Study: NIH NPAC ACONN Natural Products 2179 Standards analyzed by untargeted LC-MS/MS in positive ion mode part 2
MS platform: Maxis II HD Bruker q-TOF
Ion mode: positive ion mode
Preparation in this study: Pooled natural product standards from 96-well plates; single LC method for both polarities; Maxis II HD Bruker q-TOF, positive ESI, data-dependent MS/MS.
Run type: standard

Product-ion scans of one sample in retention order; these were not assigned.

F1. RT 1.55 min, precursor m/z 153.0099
78.998[304] | 97.007[999] | 108.989[144] | 110.019[184] | 118.016[128] | 123.007[409] | 124.983[146] | 140.982[524] | 141.987[138] | 142.998[140]

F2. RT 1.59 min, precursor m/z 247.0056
90.903[154] | 125.001[246] | 143.012[371] | 143.984[247] | 159.006[999] | 168.918[196] | 168.992[223] | 171.904[485] | 186.930[403] | 187.002[588]

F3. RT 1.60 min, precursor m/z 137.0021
76.999[119] | 77.987[264] | 86.003[282] | 86.992[829] | 95.009[999] | 95.999[953] | 97.009[165] | 102.954[101] | 104.014[275] | 116.006[176]

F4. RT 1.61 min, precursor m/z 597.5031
136.974[100] | 154.986[77] | 186.992[97] | 451.501[89] | 489.482[77] | 507.496[87] | 519.488[354] | 528.497[999] | 537.516[100] | 565.968[86]

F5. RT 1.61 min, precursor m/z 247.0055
125.974[256] | 143.012[496] | 143.983[475] | 153.894[401] | 159.005[999] | 168.918[578] | 168.993[508] | 171.907[540] | 186.930[843] | 187.001[531]

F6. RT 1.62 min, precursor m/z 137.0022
77.987[314] | 78.993[111] | 86.003[276] | 86.992[612] | 93.051[63] | 95.009[999] | 95.999[668] | 104.015[291] | 116.006[163] | 125.011[82]

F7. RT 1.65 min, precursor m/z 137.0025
77.987[212] | 86.003[616] | 86.992[999] | 87.994[172] | 95.009[932] | 95.999[553] | 96.981[105] | 97.003[115] | 100.001[94] | 104.012[540]

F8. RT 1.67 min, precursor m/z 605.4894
123.992[161] | 137.924[172] | 152.947[794] | 155.934[246] | 170.958[999] | 188.969[167] | 545.488[704] | 545.990[279] | 546.490[184] | 575.517[157]

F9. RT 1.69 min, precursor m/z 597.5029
154.986[125] | 320.916[71] | 460.498[84] | 489.486[94] | 498.492[163] | 519.606[66] | 528.498[999] | 529.496[90] | 529.838[67] | 537.493[117]

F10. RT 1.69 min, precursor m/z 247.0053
125.001[171] | 143.013[515] | 143.983[374] | 153.894[304] | 159.007[999] | 168.920[289] | 168.991[263] | 171.904[434] | 186.927[619] | 187.002[616]

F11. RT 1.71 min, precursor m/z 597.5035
172.953[73] | 247.936[96] | 451.494[115] | 498.498[116] | 519.496[196] | 519.709[89] | 520.006[64] | 528.496[999] | 529.011[80] | 565.967[80]

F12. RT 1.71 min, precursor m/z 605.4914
137.922[247] | 152.949[747] | 155.932[124] | 170.958[999] | 545.492[839] | 545.987[265] | 546.488[123] | 565.974[165] | 566.475[142] | 575.482[155]

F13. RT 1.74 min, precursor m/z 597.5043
135.978[128] | 154.986[104] | 247.932[114] | 507.504[149] | 519.495[461] | 519.998[154] | 528.498[999] | 529.001[137] | 537.501[226] | 565.966[212]

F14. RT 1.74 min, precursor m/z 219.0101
99.003[46] | 120.990[44] | 125.972[111] | 140.999[159] | 143.983[456] | 158.951[76] | 159.007[999] | 200.993[40] | 219.010[93]

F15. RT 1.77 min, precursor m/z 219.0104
99.005[99] | 125.972[77] | 134.957[76] | 140.997[358] | 143.930[72] | 143.983[488] | 158.955[211] | 159.008[999] | 203.989[68] | 219.012[135]

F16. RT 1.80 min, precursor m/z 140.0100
78.994[139] | 80.994[104] | 88.990[91] | 97.008[999] | 99.005[302] | 106.962[184] | 109.010[90] | 115.013[94] | 120.981[130] | 124.963[290]

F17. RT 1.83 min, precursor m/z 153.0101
78.997[228] | 79.021[126] | 97.008[999] | 101.014[188] | 109.012[253] | 118.015[154] | 123.009[108] | 140.981[100] | 141.014[212] | 141.987[228]

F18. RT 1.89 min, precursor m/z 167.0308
79.005[246] | 95.010[277] | 100.000[999] | 100.987[234] | 101.999[305] | 108.019[312] | 109.007[619] | 111.000[305] | 125.008[323] | 152.929[282]

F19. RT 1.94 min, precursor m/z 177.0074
86.003[254] | 86.998[138] | 95.008[999] | 96.006[234] | 97.004[161] | 104.014[479] | 105.014[97] | 116.007[246] | 117.003[195] | 125.012[97]

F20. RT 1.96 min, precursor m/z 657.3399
357.133[29] | 425.193[69] | 440.196[71] | 457.222[104] | 458.213[78] | 511.232[50] | 539.230[100] | 639.338[34] | 640.340[28] | 657.341[999]

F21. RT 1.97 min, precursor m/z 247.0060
90.903[338] | 143.014[495] | 143.981[248] | 153.894[379] | 159.007[999] | 168.916[260] | 168.992[420] | 171.905[717] | 186.929[924] | 187.001[802]

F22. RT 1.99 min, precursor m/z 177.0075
86.003[305] | 86.994[163] | 95.009[999] | 96.005[358] | 97.005[102] | 104.013[471] | 105.011[108] | 116.006[208] | 117.004[129] | 125.011[121]

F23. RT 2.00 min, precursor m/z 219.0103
122.984[101] | 134.959[50] | 140.997[139] | 143.087[45] | 143.928[85] | 143.982[250] | 145.977[77] | 157.012[57] | 158.955[130] | 159.006[999]

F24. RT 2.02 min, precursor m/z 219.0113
88.967[58] | 91.054[73] | 92.057[76] | 140.997[296] | 143.928[78] | 143.985[576] | 147.027[67] | 159.007[999] | 200.993[73] | 219.014[90]

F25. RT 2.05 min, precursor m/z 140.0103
79.021[157] | 97.008[983] | 98.000[229] | 99.003[999] | 110.012[346] | 115.018[165] | 117.004[190] | 122.985[156] | 124.964[173] | 126.983[272]

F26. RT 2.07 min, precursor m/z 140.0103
78.996[470] | 79.021[125] | 97.009[819] | 99.003[999] | 101.994[281] | 110.010[214] | 111.882[99] | 122.986[103] | 124.966[382] | 134.956[96]

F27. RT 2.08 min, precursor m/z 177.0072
86.003[303] | 86.994[173] | 87.998[137] | 95.009[999] | 96.005[249] | 104.014[568] | 105.013[152] | 116.006[274] | 117.003[223] | 125.011[211]

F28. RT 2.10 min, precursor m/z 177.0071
86.002[328] | 86.994[164] | 95.009[999] | 96.006[254] | 97.004[108] | 104.014[511] | 105.012[105] | 116.006[238] | 117.004[227] | 147.006[80]

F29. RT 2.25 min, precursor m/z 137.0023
77.986[201] | 86.003[455] | 86.993[999] | 87.927[155] | 95.009[670] | 95.982[145] | 95.998[576] | 104.012[202] | 116.006[148] | 125.012[187]

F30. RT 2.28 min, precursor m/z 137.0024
77.981[90] | 86.003[208] | 86.993[607] | 87.998[123] | 95.010[999] | 95.998[535] | 97.002[100] | 104.014[418] | 116.006[279] | 125.010[119]
